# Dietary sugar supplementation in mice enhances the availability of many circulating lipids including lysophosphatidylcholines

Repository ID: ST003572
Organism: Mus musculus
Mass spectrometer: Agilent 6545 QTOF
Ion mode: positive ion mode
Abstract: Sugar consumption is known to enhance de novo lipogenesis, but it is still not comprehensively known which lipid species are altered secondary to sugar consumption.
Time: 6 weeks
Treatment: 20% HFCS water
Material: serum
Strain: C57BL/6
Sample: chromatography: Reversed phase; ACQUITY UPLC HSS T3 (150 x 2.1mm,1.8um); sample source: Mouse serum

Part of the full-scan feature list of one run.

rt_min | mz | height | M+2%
23.31 | 998.8 | 7.8e2 | -
23.31 | 528.4 | 5.6e2 | -
23.31 | 995.8 | 3.6e2 | -
23.33 | 934.8 | 1.0e3 | 26
23.33 | 986.7 | 4.4e2 | -
23.34 | 917.7 | 8.0e2 | -
23.34 | 549.5 | 5.9e2 | -
23.34 | 953.8 | 3.3e2 | -
23.35 | 977.8 | 9.2e2 | -
23.35 | 999.8 | 7.1e2 | -
23.35 | 867.7 | 7.2e2 | -
23.35 | 1056.9 | 4.6e2 | -
23.35 | 987.7 | 3.1e2 | -
23.36 | 969.7 | 3.5e2 | -
23.36 | 887.8 | 3.2e2 | -
23.37 | 1042.9 | 1.1e3 | -
23.37 | 919.7 | 5.4e2 | -
23.39 | 995.8 | 6.7e2 | -
23.39 | 850.8 | 6.3e2 | -
23.40 | 946.8 | 1.6e3 | -
23.40 | 1202.3 | 9.3e2 | -
23.40 | 573.5 | 6.4e2 | -
23.40 | 1229.3 | 5.3e2 | -
23.40 | 1203.3 | 1.1e3 | -
23.40 | 575.5 | 9.4e2 | -
23.40 | 936.7 | 4.8e2 | -
23.40 | 716.4 | 3.9e2 | -
23.41 | 283.3 | 7.9e2 | -
23.41 | 971.8 | 4.4e2 | -
23.41 | 1057.9 | 3.9e2 | -
23.41 | 284.3 | 3.4e2 | -
23.42 | 928.8 | 1.3e3 | -
23.42 | 893.7 | 1.1e3 | -
23.42 | 962.7 | 6.2e2 | -
23.42 | 914.8 | 5.3e2 | -
23.42 | 852.8 | 3.3e2 | -
23.43 | 884.8 | 8.0e2 | -
23.44 | 700.4 | 3.4e2 | -
23.45 | 714.6 | 9.1e2 | -
23.45 | 934.9 | 6.7e2 | -
23.45 | 601.5 | 5.1e2 | -
23.45 | 599.5 | 3.0e2 | -
23.45 | 885.8 | 4.5e2 | -
23.45 | 985.7 | 4.0e2 | -
23.46 | 283.3 | 8.5e2 | -
23.46 | 1021.9 | 7.0e2 | -
23.46 | 370.4 | 3.7e2 | -
23.47 | 978.8 | 1.3e3 | -
23.47 | 952.8 | 1.1e3 | -
23.47 | 782.7 | 5.4e2 | -
23.47 | 748.5 | 4.1e2 | -
23.47 | 996.7 | 3.9e2 | -
23.48 | 943.7 | 1.4e3 | -
23.48 | 996.9 | 7.6e2 | -
23.48 | 964.8 | 5.7e2 | -
23.48 | 784.7 | 3.2e2 | -
23.49 | 715.6 | 4.7e2 | -
23.49 | 754.7 | 4.7e2 | -
23.49 | 963.8 | 4.6e2 | -
23.49 | 985.9 | 3.4e2 | -
23.50 | 808.7 | 1.5e3 | 19
23.50 | 936.8 | 1.2e3 | 29
23.50 | 577.5 | 9.5e2 | -
23.50 | 878.8 | 8.9e2 | -
23.50 | 1004.9 | 6.7e2 | -
23.50 | 1012.7 | 5.5e2 | -
23.50 | 990.8 | 3.5e2 | -
23.50 | 429.4 | 4.8e2 | -
23.50 | 603.5 | 3.5e2 | -
23.51 | 969.7 | 9.0e2 | -
23.52 | 1013.7 | 3.9e2 | -
23.53 | 955.8 | 1.7e3 | -
23.53 | 905.8 | 9.0e2 | -
23.55 | 804.5 | 5.2e2 | -
23.55 | 1011.7 | 3.7e2 | -
23.55 | 1126.0 | 3.2e2 | -
23.55 | 835.8 | 1.8e3 | -
23.55 | 931.9 | 1.6e3 | -
23.55 | 528.6 | 4.4e2 | -
23.56 | 865.7 | 8.7e2 | -
23.56 | 283.3 | 8.2e2 | -
23.56 | 980.9 | 4.0e2 | -
23.57 | 501.4 | 5.9e2 | -
23.57 | 515.4 | 5.7e2 | -
23.58 | 1044.9 | 6.3e2 | -
23.58 | 1001.8 | 4.7e2 | -
23.58 | 997.8 | 4.5e2 | -
23.58 | 440.4 | 4.1e2 | -
23.58 | 836.7 | 4.1e2 | -
23.59 | 1277.4 | 9.4e2 | -
23.59 | 891.8 | 4.2e2 | -
23.59 | 487.4 | 3.0e2 | -
23.59 | 1276.4 | 6.9e2 | -
23.59 | 1304.4 | 5.6e2 | -
23.59 | 920.7 | 4.7e2 | -
23.59 | 1303.4 | 4.2e2 | -
23.59 | 962.7 | 3.4e2 | -
23.59 | 740.6 | 3.0e2 | -
23.60 | 1014.7 | 4.3e2 | -
23.60 | 965.8 | 3.8e2 | -
